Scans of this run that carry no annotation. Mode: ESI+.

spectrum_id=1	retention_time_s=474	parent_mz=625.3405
  (107.049,52)
  (133.066,67)
  (393.974,32)
  (475.996,37)
  (477.992,48)
  (540.009,124)
  (558.023,35)
  (622.034,999)
  (623.039,222)
//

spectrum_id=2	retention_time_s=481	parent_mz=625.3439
  (107.050,69)
  (133.066,85)
  (477.992,46)
  (540.013,149)
  (558.023,40)
  (622.035,999)
  (623.039,251)
//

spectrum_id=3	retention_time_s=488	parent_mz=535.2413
  (123.043,197)
  (137.058,72)
  (193.086,86)
  (255.123,104)
  (265.161,94)
  (267.179,166)
  (295.172,416)
  (475.215,92)
  (489.230,85)
  (535.239,999)
//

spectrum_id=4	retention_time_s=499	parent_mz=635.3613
  (123.043,261)
  (197.081,208)
  (209.081,126)
  (211.093,113)
  (329.156,119)
  (367.158,209)
  (385.167,999)
  (386.168,236)
  (633.484,160)
  (635.362,139)
//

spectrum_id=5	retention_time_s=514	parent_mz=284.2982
  (79.055,59)
  (83.088,50)
  (102.093,49)
  (107.086,101)
  (116.110,61)
  (121.103,71)
  (123.081,55)
  (161.134,54)
  (175.116,58)
  (284.297,999)
//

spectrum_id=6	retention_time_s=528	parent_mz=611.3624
  (107.049,999)
  (123.044,280)
  (233.192,511)
  (249.129,177)
  (251.139,181)
  (253.125,872)
  (254.129,250)
  (267.140,732)
  (268.145,193)
  (279.140,212)
//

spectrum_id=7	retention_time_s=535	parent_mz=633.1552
  (123.042,391)
  (137.058,214)
  (181.085,215)
  (197.078,266)
  (211.097,198)
  (237.110,200)
  (255.122,313)
  (329.158,485)
  (631.496,191)
  (633.156,999)
//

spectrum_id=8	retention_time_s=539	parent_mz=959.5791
  (123.043,320)
  (137.058,171)
  (181.088,151)
  (197.082,158)
  (211.096,114)
  (235.132,108)
  (255.122,129)
  (285.134,121)
  (957.515,113)
  (959.581,999)
//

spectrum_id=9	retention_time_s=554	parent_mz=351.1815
  (123.043,500)
  (163.075,404)
  (179.069,393)
  (223.095,408)
  (235.096,615)
  (282.282,828)
  (291.166,428)
  (293.139,867)
  (349.171,843)
  (351.180,999)
//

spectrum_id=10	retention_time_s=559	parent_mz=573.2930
  (120.967,296)
  (123.042,999)
  (137.059,453)
  (181.085,460)
  (183.065,249)
  (195.100,313)
  (209.080,248)
  (255.122,415)
  (295.156,256)
  (571.471,337)
//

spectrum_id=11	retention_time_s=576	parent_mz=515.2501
  (123.042,999)
  (137.058,357)
  (181.085,686)
  (195.101,443)
  (197.079,479)
  (209.079,397)
  (237.110,332)
  (255.124,397)
  (267.123,253)
  (459.423,250)
//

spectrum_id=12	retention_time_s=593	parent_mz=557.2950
  (123.043,999)
  (137.059,407)
  (181.085,700)
  (195.099,474)
  (197.083,309)
  (223.094,358)
  (237.110,474)
  (251.127,324)
  (295.155,419)
  (311.145,433)
//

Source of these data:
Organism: Ceratotherium simum simum
Mass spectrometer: maXis
Preparation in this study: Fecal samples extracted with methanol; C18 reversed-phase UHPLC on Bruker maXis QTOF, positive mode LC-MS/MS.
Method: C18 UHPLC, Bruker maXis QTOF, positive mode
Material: feces
Extract: methanol
Study: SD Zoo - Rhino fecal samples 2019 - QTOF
